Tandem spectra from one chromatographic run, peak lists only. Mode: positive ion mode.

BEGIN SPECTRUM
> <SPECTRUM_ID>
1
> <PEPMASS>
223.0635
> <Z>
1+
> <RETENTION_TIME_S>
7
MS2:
60.9414		59
66.9462		64
96.9480		61
163.0756		192
177.0542		66
189.8816		75
195.1165		96
205.0870		178
207.0334		110
223.0619		999
END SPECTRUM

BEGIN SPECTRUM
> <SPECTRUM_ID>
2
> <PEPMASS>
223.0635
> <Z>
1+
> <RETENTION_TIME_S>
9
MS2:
72.9786		66
75.0020		59
101.1351		64
103.9491		60
111.0121		60
121.0196		67
158.8837		59
163.0382		131
163.0744		139
177.0528		128
177.0905		111
181.1540		64
182.8435		70
205.0855		73
207.0314		76
223.0620		999
END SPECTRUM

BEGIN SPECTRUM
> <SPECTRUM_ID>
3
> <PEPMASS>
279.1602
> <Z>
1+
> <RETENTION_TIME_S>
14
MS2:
106.9976		140
108.9050		152
148.0151		182
149.0224		999
167.0325		220
203.8276		181
233.1156		274
242.0314		177
261.1136		315
261.1478		185
279.1610		316
END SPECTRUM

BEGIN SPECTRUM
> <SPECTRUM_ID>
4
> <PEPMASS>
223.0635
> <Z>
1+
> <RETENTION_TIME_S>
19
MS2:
67.9658		57
68.9287		67
71.0187		67
92.9772		82
113.0807		69
121.0742		64
163.0754		150
165.7967		63
177.0915		112
180.0274		73
195.1013		100
205.0857		110
223.0616		999
END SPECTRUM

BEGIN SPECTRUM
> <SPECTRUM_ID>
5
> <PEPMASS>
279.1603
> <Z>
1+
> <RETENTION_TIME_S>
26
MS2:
73.0529		117
79.0482		98
99.0431		125
146.9168		121
149.0226		999
154.9590		102
158.0533		115
167.0327		341
167.0690		111
189.9369		128
190.9820		110
191.1063		133
219.0998		228
232.2944		104
261.1111		134
279.1591		194
END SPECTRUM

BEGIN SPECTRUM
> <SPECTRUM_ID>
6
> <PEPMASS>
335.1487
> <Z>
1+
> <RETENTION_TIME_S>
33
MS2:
90.9762		999
204.9572		51
216.9510		55
220.9339		106
222.9422		46
224.9388		54
232.9276		97
234.9606		221
238.9449		165
250.9381		235
256.9554		92
284.9398		90
296.8702		92
302.8779		103
306.8537		70
314.8650		54
324.8642		164
335.1494		78
END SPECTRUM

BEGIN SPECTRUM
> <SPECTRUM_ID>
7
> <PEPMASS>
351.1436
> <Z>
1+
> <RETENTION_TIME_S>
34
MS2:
90.9762		999
119.0258		12
129.9877		13
143.0013		13
170.9568		32
202.8913		12
220.9346		75
221.8772		13
232.9270		75
244.0310		14
250.9383		180
268.9488		13
282.9031		82
300.9148		142
301.9341		12
305.2267		13
322.8721		19
351.1406		150
END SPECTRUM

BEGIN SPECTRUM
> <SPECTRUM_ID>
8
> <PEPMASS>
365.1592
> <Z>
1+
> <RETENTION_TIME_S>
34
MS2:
67.0598		61
90.9762		999
92.9802		239
93.8906		69
111.9350		65
120.0594		64
148.1620		64
158.9639		593
160.9681		323
187.0844		63
194.8174		73
216.7658		102
226.9526		78
249.2350		70
323.9257		68
331.1542		62
365.1566		563
END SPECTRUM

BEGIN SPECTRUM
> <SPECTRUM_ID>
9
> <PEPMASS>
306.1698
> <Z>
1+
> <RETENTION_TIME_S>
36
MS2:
305.1532		57
305.1886		51
305.2231		12
306.1351		390
306.1712		999
306.2065		218
END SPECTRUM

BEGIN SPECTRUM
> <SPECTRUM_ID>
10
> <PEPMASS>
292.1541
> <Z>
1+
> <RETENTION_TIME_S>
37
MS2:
291.1360		18
291.1714		36
291.2066		7
292.0294		20
292.1170		227
292.1541		999
292.1836		656
END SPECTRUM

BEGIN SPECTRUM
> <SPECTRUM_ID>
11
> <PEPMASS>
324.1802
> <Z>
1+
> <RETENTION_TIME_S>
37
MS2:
292.1383		6
324.1805		999
END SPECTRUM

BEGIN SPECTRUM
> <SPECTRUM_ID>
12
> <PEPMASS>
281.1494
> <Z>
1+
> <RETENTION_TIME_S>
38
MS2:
245.1280		22
263.1029		6
263.1385		74
281.1504		999
END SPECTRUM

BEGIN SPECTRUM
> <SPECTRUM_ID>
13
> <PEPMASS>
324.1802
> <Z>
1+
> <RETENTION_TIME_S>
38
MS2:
306.1733		7
324.1807		999
END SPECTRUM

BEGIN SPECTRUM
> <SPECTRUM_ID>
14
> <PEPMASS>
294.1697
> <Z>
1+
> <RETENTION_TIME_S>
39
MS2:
249.1237		5
262.1052		6
276.1195		13
276.1626		7
277.1209		12
277.1566		7
294.1716		999
END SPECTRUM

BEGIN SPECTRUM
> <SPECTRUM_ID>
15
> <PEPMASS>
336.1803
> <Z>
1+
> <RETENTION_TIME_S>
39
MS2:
335.2010		9
336.1454		276
336.1818		999
336.2177		693
END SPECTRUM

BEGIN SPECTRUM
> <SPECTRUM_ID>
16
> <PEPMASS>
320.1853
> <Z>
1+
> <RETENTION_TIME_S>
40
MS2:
274.1062		5
302.1083		8
302.1341		9
302.1756		7
320.1866		999
END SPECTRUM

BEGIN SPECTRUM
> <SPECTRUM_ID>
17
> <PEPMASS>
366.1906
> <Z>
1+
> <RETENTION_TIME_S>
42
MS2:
232.0970		10
260.0909		14
274.1073		11
278.1054		10
302.1034		21
306.0989		14
320.1158		39
320.1538		9
321.1461		10
330.0982		14
334.0952		12
334.1304		10
338.1250		12
348.0711		17
348.1106		68
348.1481		35
348.1821		13
366.1921		999
END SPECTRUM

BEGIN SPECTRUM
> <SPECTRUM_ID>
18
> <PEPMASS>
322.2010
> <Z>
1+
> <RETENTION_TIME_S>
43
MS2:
232.0981		11
276.0883		15
276.1290		10
277.1199		11
304.0848		10
304.1233		22
304.1581		11
322.2031		999
END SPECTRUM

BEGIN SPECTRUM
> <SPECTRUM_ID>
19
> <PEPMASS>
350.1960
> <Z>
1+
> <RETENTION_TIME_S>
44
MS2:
61.9513		9
89.0257		8
168.0482		12
246.1174		10
272.0941		9
304.0822		12
304.1232		22
304.1561		11
315.0994		10
318.1019		13
318.1370		17
322.0952		19
322.1356		14
332.0781		17
332.1191		39
332.1519		21
332.1882		14
350.1981		999
END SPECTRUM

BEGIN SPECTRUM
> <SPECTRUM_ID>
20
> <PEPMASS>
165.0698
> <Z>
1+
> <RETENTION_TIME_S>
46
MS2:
109.0646		9
119.0848		12
123.0797		18
137.0596		21
137.0952		12
147.0432		8
147.0794		15
165.0691		999
END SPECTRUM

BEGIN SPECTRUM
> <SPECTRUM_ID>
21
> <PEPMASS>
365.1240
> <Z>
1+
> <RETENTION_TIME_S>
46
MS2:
58.9212		162
67.9246		171
100.0137		188
182.8373		191
288.1275		210
292.0831		317
302.1029		377
303.0897		200
305.1130		160
320.1122		705
321.1440		320
330.1334		195
348.0725		363
348.1099		999
348.1491		370
349.1013		296
END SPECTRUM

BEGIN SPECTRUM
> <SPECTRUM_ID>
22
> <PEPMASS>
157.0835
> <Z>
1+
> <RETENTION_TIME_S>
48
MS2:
62.0882		17
71.0221		16
97.0034		16
97.0277		32
111.0789		19
117.0106		17
124.9718		18
124.9922		18
125.0216		29
126.9547		27
129.0687		43
133.9736		31
135.1253		18
139.0742		34
142.0760		45
144.9653		20
151.9603		18
157.0830		999
END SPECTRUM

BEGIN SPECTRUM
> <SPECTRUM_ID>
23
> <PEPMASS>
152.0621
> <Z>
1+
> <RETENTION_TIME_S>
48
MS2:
107.9592		11
110.0594		22
124.0382		8
124.0466		6
124.0755		19
124.1115		11
129.0190		6
134.0595		11
152.0611		999
END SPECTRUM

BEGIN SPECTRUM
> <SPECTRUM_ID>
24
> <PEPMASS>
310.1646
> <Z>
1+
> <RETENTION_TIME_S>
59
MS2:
247.1083		132
248.0913		203
250.1074		127
251.1038		268
251.1416		123
265.0844		244
265.1179		678
265.1555		199
266.1027		178
267.1345		160
275.1045		223
276.0858		140
279.0971		140
283.1321		181
293.0800		264
293.1141		999
293.1498		279
294.0978		230
END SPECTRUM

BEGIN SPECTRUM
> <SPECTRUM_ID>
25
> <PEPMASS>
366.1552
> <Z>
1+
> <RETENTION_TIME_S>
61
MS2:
278.1036		129
293.1147		128
303.0965		281
303.1329		140
305.1136		143
307.0948		172
307.1288		127
321.1092		700
321.1455		241
322.1288		119
323.1249		127
331.0931		238
331.1303		178
335.1268		126
349.1040		999
349.1412		755
350.0897		146
350.1258		125
END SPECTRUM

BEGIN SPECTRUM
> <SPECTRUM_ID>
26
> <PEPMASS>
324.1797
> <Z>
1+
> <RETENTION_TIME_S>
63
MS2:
235.1074		118
261.0844		171
262.1071		235
263.1023		118
265.0815		193
265.1176		205
279.0989		467
279.1330		328
280.0801		118
280.1172		134
289.1198		218
293.1112		164
293.1410		134
297.1130		172
307.0917		652
307.1280		999
307.1648		128
308.1117		309
END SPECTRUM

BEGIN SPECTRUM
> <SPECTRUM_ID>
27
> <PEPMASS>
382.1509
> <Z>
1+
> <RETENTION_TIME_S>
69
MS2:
275.1018		170
309.1088		193
319.0907		353
319.1293		372
320.0755		177
320.1124		208
323.0894		250
323.1238		252
337.1031		513
337.1400		285
338.0861		207
347.0853		229
347.1223		295
348.1094		194
351.1182		309
365.1005		874
365.1350		999
366.1226		206
END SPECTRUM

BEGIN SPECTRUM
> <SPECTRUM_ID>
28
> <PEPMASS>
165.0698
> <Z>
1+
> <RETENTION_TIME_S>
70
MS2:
105.0690		6
119.0847		6
123.0796		10
137.0591		13
137.0951		12
141.0638		8
147.0798		9
165.0690		999
END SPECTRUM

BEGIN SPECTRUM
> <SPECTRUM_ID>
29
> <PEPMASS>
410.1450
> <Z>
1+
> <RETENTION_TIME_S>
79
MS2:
305.1129		205
329.1080		270
330.0969		180
333.1069		293
347.0860		386
347.1238		639
349.1409		306
351.1166		277
365.0950		393
365.1347		909
366.1246		229
369.1308		201
375.1158		608
376.1005		199
379.1150		222
393.0926		288
393.1305		999
393.1693		343
END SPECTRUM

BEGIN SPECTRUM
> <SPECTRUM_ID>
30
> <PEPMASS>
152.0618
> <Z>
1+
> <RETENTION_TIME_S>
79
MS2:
110.0598		14
124.0755		12
140.0710		5
152.0613		999
END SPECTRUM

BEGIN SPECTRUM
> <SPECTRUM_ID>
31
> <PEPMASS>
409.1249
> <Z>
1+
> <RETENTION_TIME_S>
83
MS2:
170.0813		209
208.1173		236
302.1025		155
317.1093		163
331.1292		147
335.1212		280
345.1039		374
347.1210		184
349.1056		191
363.1169		763
363.1561		140
373.0977		274
373.1409		265
377.1004		140
377.1390		162
391.1079		999
391.1556		635
392.1020		153
END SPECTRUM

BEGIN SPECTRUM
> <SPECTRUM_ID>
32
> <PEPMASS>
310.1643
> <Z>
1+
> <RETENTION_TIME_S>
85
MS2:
222.1120		143
239.1043		106
247.1070		146
248.0915		116
249.1254		143
250.1071		150
251.1042		280
265.0862		176
265.1176		519
266.1004		240
267.1358		170
275.1042		219
279.0981		153
283.0978		136
293.0807		165
293.1147		999
293.1516		270
294.0967		354
END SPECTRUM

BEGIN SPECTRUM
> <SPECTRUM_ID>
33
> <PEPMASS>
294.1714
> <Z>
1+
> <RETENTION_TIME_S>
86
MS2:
191.1065		6
204.1015		9
220.0970		11
230.0823		6
232.0981		10
234.0774		13
234.1141		9
244.1175		9
248.0894		22
248.1304		12
249.1238		8
258.1140		7
262.1291		14
266.1018		8
276.0838		27
276.1201		33
277.1202		16
294.1719		999
END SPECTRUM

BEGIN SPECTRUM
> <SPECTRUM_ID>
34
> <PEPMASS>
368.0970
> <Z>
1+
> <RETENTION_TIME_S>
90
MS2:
259.0969		94
264.0870		108
279.1362		109
291.0976		101
295.0948		117
305.1152		246
306.0985		97
307.1305		144
309.1106		229
310.0926		100
323.1240		535
324.1101		125
333.1067		313
334.0955		116
337.1055		153
351.1202		999
351.1581		297
352.1006		229
END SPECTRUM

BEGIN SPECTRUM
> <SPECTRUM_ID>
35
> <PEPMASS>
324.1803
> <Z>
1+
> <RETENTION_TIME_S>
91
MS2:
218.0815		86
251.1055		93
261.1213		101
262.1072		105
263.1042		121
263.1398		118
265.1188		126
279.1011		315
279.1336		343
280.1177		149
281.1132		96
289.1169		204
290.1021		129
293.1132		112
297.1104		102
307.0933		422
307.1293		999
308.1122		316
END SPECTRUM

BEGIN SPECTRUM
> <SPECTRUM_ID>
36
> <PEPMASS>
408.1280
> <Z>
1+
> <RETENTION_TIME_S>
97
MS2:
317.1056		128
319.1288		150
321.1073		148
335.1228		141
345.1047		350
347.1219		192
348.1089		123
349.1021		335
349.1393		162
363.1185		598
363.1559		254
364.1039		158
365.1313		166
365.1718		122
373.0973		346
377.1356		128
391.1091		999
391.1545		661
END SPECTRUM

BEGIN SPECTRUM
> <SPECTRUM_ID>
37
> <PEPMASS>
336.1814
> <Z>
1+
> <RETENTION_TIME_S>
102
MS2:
273.1228		110
274.1087		112
275.1037		120
275.1429		122
277.1202		208
291.1016		417
291.1311		419
292.1204		114
293.1122		134
301.1172		118
302.1039		107
305.1140		231
309.1097		131
309.1458		117
319.0932		554
319.1296		999
319.1656		171
320.1146		276
END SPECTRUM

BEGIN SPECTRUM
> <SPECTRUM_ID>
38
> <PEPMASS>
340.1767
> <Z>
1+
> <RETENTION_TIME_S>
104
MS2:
234.1121		134
252.0865		153
267.1013		146
267.1379		120
277.1198		175
278.1030		117
279.1337		133
281.1151		251
295.0961		223
295.1298		373
296.1145		134
305.1129		324
306.0992		127
313.1122		158
323.0906		334
323.1262		999
323.1628		217
324.1059		406
END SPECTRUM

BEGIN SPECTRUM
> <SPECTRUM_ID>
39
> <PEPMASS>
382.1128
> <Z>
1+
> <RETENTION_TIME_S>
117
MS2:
293.1143		116
293.1498		102
305.1130		108
309.1088		122
319.0879		162
319.1269		259
320.1120		142
323.1222		204
337.1032		217
337.1394		363
338.1220		129
347.0855		116
347.1228		304
351.1170		187
365.0969		264
365.1344		999
365.1706		144
366.1165		224
END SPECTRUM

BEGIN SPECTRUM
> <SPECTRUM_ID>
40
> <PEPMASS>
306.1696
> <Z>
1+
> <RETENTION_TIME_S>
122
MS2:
244.0952		84
245.1272		104
247.1094		153
261.0852		131
261.1241		383
262.1058		238
263.1392		206
271.1070		72
275.1026		179
275.1385		85
279.1003		115
279.1335		190
280.0423		104
289.0813		205
289.1171		999
289.1532		211
290.0994		201
306.1694		153
END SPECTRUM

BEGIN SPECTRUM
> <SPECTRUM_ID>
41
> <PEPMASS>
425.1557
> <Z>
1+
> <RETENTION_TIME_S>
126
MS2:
333.1051		125
347.1249		147
351.1180		101
361.0978		180
361.1423		148
362.1300		75
365.0975		106
365.1357		174
375.1194		91
379.1094		226
379.1532		172
389.0954		106
389.1361		224
393.1311		114
407.1073		219
407.1480		464
408.1310		78
425.1497		999
END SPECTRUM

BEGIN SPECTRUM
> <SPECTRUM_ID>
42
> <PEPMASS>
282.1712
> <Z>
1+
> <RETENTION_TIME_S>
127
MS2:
236.0909		12
236.1248		8
237.1246		7
264.0841		20
264.1205		23
264.1602		15
282.1696		999
END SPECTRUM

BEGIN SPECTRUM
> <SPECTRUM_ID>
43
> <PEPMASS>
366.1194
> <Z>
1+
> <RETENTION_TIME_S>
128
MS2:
277.1197		102
289.1160		109
303.1011		153
303.1276		152
304.1185		117
307.0936		120
307.1288		163
321.1081		349
321.1447		264
322.1244		140
323.1626		100
331.0906		130
331.1286		274
335.1240		235
349.1025		561
349.1406		999
349.1772		117
350.1199		148
END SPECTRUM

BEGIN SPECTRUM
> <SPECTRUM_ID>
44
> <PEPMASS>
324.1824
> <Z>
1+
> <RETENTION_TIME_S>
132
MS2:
219.1490		97
236.1277		76
261.1239		79
262.1069		153
263.1362		88
265.1193		175
279.1008		141
279.1351		393
280.1166		164
281.1508		146
289.1179		158
290.1014		128
293.1128		138
307.0955		203
307.1306		845
307.1689		109
308.1143		219
324.1827		999
END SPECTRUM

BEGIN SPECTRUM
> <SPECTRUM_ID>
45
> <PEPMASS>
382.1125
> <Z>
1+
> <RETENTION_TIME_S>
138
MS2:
291.0991		110
305.1133		205
309.1111		162
319.1299		321
320.1149		218
321.1461		147
323.1253		307
333.1101		151
337.1041		218
337.1419		449
338.1224		149
347.1256		420
348.1104		109
351.1215		245
365.0987		172
365.1370		999
365.1753		210
366.1167		239
END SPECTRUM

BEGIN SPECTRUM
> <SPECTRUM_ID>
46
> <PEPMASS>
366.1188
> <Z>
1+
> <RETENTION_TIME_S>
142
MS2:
303.0921		101
303.1297		149
304.1149		108
305.1493		144
307.0918		115
307.1281		228
317.1104		109
321.1069		275
321.1433		303
322.1281		124
331.0895		102
331.1273		256
332.1110		123
335.1237		251
349.1012		447
349.1391		999
349.1782		158
350.1212		186
END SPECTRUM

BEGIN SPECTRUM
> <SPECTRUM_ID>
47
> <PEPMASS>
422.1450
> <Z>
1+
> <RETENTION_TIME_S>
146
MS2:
317.1091		143
331.1244		179
333.1445		172
345.1057		253
349.1397		210
359.1213		360
361.1378		234
363.1186		404
373.1010		192
377.1344		639
379.1527		153
387.1151		301
387.1604		211
391.1090		259
391.1508		158
395.1437		140
405.1241		999
405.1732		468
END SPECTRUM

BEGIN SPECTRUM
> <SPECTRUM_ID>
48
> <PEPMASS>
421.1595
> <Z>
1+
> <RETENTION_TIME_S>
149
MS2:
329.1042		46
331.1272		49
343.1245		58
347.1227		54
357.1041		53
357.1416		69
361.1032		47
361.1414		93
375.1156		120
375.1555		110
377.1742		63
385.1382		99
389.0903		56
389.1361		121
403.1145		146
403.1521		254
403.1889		49
421.1572		999
END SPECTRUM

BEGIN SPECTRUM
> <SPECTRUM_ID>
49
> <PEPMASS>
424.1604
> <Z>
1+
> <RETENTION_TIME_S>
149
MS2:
333.1093		189
347.1257		284
351.1174		246
361.0956		173
361.1400		285
362.1225		217
363.1571		160
365.1366		342
375.1187		255
379.1149		189
379.1535		435
380.1403		161
381.1691		163
389.1368		405
393.1314		381
407.1066		205
407.1461		999
407.1847		161
END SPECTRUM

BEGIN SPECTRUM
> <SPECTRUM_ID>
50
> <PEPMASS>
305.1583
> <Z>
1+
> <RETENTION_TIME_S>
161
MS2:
216.1009		177
245.0909		224
259.1052		450
259.1472		291
260.0904		235
260.1275		264
261.1227		379
261.1591		249
263.1013		221
273.0867		346
273.1224		440
277.1181		578
277.1524		305
287.0639		349
287.1008		758
287.1382		999
288.0857		257
288.1199		280
END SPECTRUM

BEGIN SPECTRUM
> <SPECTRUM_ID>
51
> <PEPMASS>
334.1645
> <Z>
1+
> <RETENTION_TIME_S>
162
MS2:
260.0948		6
270.1132		8
272.1298		8
274.1103		10
288.0849		9
288.1274		18
289.1183		10
289.1579		7
298.1478		7
302.1096		8
306.0998		9
306.1365		13
316.0852		14
316.1227		36
316.1539		28
317.1152		17
317.1516		8
334.1680		999
END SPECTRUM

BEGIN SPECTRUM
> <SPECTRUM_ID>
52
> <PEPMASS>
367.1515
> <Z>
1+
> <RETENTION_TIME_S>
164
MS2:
289.1151		38
293.1121		29
303.1308		37
304.1171		27
305.1496		29
307.1270		80
317.1124		39
321.1076		42
321.1429		104
322.1247		36
323.1638		29
331.1275		53
335.1224		109
349.1017		58
349.1386		296
349.1768		68
350.1231		65
367.1560		999
END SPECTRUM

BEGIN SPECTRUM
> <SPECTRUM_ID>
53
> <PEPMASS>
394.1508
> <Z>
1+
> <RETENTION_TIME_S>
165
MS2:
305.1520		111
317.1151		182
321.1105		125
331.1281		206
333.1457		147
335.1259		398
345.1099		160
349.1418		429
350.1233		104
351.1589		133
359.1197		194
359.1618		180
363.1213		432
363.1582		146
377.1364		999
377.1742		394
378.1138		157
394.1519		222
END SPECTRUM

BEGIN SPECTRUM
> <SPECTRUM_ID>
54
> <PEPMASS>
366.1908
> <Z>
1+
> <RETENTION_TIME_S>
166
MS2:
289.1176		24
293.1134		18
303.1320		22
304.1183		18
307.1286		42
317.1135		23
321.1090		26
321.1450		56
322.1250		23
323.1598		23
331.1279		26
335.1238		72
348.1489		20
349.1024		37
349.1398		145
349.1775		34
350.1212		33
366.1915		999
END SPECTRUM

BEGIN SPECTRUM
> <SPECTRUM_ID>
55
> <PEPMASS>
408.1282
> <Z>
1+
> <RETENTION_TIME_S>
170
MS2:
317.1087		166
331.1281		323
335.1233		215
345.1050		144
345.1439		254
346.1259		141
349.1013		174
349.1392		374
359.1229		264
363.1204		277
363.1544		333
373.1396		276
377.0964		144
377.1343		524
391.1115		246
391.1499		999
391.1891		215
392.1324		157
END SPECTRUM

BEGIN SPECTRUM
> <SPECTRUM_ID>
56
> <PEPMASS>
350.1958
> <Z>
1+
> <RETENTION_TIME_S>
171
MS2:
277.1194		24
287.1006		16
289.1549		17
291.1001		29
291.1355		37
301.1179		19
305.1205		45
305.1455		50
306.1316		26
307.1665		19
315.1342		17
319.0954		20
319.1313		68
333.1101		72
333.1471		169
333.1846		18
334.1317		28
350.1981		999
END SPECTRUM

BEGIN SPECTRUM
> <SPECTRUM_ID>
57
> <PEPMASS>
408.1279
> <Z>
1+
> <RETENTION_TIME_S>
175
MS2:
331.1278		264
335.1230		239
345.1434		261
349.1025		135
349.1397		372
359.1218		203
363.1172		220
363.1573		363
364.1353		205
365.1713		185
373.1394		303
377.0952		131
377.1355		570
377.1720		147
391.1113		318
391.1506		999
391.1896		314
392.1314		150
END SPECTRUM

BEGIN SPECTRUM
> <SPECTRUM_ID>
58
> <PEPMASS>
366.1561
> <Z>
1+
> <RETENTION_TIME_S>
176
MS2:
289.1165		142
293.1158		106
304.1209		98
307.1309		279
317.1140		151
321.1103		152
321.1461		341
322.1258		137
331.1278		154
335.1269		389
335.1624		112
348.1494		107
348.1836		122
349.1039		137
349.1422		864
349.1789		345
350.1207		156
366.1586		999
END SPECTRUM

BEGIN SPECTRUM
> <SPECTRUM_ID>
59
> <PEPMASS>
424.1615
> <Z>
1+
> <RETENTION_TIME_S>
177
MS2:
319.1256		214
333.1098		300
337.1375		176
343.1215		182
347.1235		430
351.1195		313
361.1401		353
362.1243		226
363.1542		215
365.1343		424
375.1197		473
379.1503		539
380.1353		175
389.1317		390
393.1251		618
393.1742		312
407.1424		999
407.1928		400
END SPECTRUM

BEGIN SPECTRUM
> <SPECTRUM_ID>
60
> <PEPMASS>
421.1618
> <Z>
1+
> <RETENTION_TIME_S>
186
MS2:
361.1356		559
375.1580		390
389.1340		627
403.1470		999
403.1902		434
END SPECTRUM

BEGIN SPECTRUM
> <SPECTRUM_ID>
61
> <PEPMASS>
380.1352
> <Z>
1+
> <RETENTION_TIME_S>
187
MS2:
320.1158		244
321.1124		270
321.1461		326
331.1287		229
334.1270		229
335.1245		197
335.1613		265
345.1413		162
348.1434		187
349.1036		306
349.1394		588
362.1260		337
362.1627		179
362.1965		245
363.1186		420
363.1558		999
363.1953		177
364.1390		235
END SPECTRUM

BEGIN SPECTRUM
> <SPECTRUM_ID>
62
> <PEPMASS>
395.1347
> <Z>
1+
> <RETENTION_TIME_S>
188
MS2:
321.1467		256
335.1239		273
349.1396		481
349.1781		283
351.1522		270
363.1224		471
363.1516		568
376.1399		284
376.2134		270
377.1355		936
377.1692		999
END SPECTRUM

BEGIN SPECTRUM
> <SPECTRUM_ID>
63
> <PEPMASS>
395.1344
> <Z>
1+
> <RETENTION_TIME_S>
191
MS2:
317.1098		295
321.1101		225
321.1435		228
331.1283		223
333.1807		174
335.1234		391
335.1604		213
345.1082		266
345.1462		255
349.1401		427
349.1784		202
351.1536		208
359.1261		187
359.1637		188
363.1175		658
363.1522		536
377.1363		999
377.1718		883
END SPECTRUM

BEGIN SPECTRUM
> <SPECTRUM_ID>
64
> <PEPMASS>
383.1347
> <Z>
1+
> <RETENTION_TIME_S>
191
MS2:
305.1134		342
309.1078		297
319.1327		298
320.1152		200
322.1291		270
323.1258		451
323.1629		210
333.1075		470
336.1468		229
337.1406		569
347.1307		339
350.1191		277
351.1212		627
351.1581		356
364.1355		355
364.1811		292
365.1354		999
365.1759		675
END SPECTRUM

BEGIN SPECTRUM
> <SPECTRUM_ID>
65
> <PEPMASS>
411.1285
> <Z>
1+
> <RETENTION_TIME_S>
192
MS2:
319.1292		119
333.1069		114
333.1457		147
337.1400		156
347.1278		196
351.1220		129
351.1588		189
361.1037		128
361.1414		155
365.1363		171
365.1714		139
375.1584		117
379.1158		144
379.1523		294
392.1719		123
393.1312		167
393.1698		553
411.1304		999
END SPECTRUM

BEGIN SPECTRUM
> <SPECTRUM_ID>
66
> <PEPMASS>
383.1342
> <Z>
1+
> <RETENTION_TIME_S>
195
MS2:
305.1140		324
309.1102		325
309.1456		236
319.1291		324
322.1284		213
323.1244		446
333.1081		341
333.1455		218
337.1409		546
338.1266		267
347.1229		300
351.1212		659
351.1576		448
364.1378		287
365.1365		999
365.1740		675
366.1201		230
366.1575		220
END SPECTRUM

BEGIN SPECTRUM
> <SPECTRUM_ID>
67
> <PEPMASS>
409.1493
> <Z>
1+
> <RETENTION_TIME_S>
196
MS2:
79.8872		21
83.0831		24
109.8805		22
208.0967		31
328.7507		22
331.1282		42
335.1231		57
349.1025		23
349.1403		61
359.1243		97
363.1548		77
373.1385		61
377.1349		84
377.1731		52
381.1751		25
391.1503		137
391.1879		81
409.1541		999
END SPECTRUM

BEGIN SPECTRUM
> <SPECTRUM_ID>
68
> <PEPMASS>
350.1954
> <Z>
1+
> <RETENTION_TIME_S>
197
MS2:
244.0981		7
258.1109		7
272.0901		9
286.1094		11
290.1007		16
290.1438		7
304.1212		19
304.1568		12
305.1504		9
314.1049		8
318.0956		17
318.1328		15
322.1251		8
332.1153		38
332.1526		37
332.1879		61
333.1465		17
350.1983		999
END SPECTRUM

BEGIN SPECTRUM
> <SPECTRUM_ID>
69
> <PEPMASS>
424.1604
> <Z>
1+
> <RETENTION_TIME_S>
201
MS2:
393.1297		838
393.1685		763
406.1532		881
407.1455		999
407.1820		992
END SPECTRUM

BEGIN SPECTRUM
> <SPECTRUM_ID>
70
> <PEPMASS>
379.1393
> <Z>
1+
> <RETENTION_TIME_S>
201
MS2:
144.1633		407
181.2227		299
221.1887		313
318.1337		362
319.1332		493
333.1440		790
346.1298		519
347.1247		758
347.1644		463
360.1465		835
360.1809		482
361.1416		779
361.1790		999
END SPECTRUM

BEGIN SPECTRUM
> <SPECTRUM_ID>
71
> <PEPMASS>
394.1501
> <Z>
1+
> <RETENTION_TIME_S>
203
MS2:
137.0842		196
148.8535		186
149.9942		191
321.1125		189
331.2469		194
335.1235		554
335.1597		527
345.1089		207
345.1476		325
349.1402		315
349.1785		278
351.1905		216
363.1182		406
363.1568		756
377.1371		851
377.1737		999
377.2115		254
394.1494		806
END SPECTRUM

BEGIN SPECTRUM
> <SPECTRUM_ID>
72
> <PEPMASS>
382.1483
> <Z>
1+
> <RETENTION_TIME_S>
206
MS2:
290.1017		83
304.1156		90
305.1143		84
322.1283		136
336.1477		129
337.1408		100
350.1201		158
351.1198		98
364.0994		94
364.1393		252
364.1756		174
365.1411		136
365.1738		110
382.1443		999
END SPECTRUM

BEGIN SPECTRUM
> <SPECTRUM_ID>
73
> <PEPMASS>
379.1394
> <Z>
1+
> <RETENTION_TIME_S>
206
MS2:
125.0079		202
149.8909		228
268.2215		229
273.1161		311
319.1294		403
333.1468		226
347.1259		590
347.1624		436
360.1849		507
361.1433		861
361.1742		999
366.1698		231
END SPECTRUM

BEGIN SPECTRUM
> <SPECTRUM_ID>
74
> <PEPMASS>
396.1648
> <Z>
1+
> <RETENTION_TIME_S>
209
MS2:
305.1130		197
319.1296		435
320.1112		175
323.1241		423
333.1438		269
334.1282		173
337.1416		481
347.1240		363
351.1559		431
351.1959		219
352.1371		321
361.1377		349
365.1334		755
379.1505		999
379.1902		450
396.1678		419
END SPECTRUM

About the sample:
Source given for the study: environmental samples
MS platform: Q Exactive
Setting: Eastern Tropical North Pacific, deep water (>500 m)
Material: deep seawater dissolved organic matter
Dataset: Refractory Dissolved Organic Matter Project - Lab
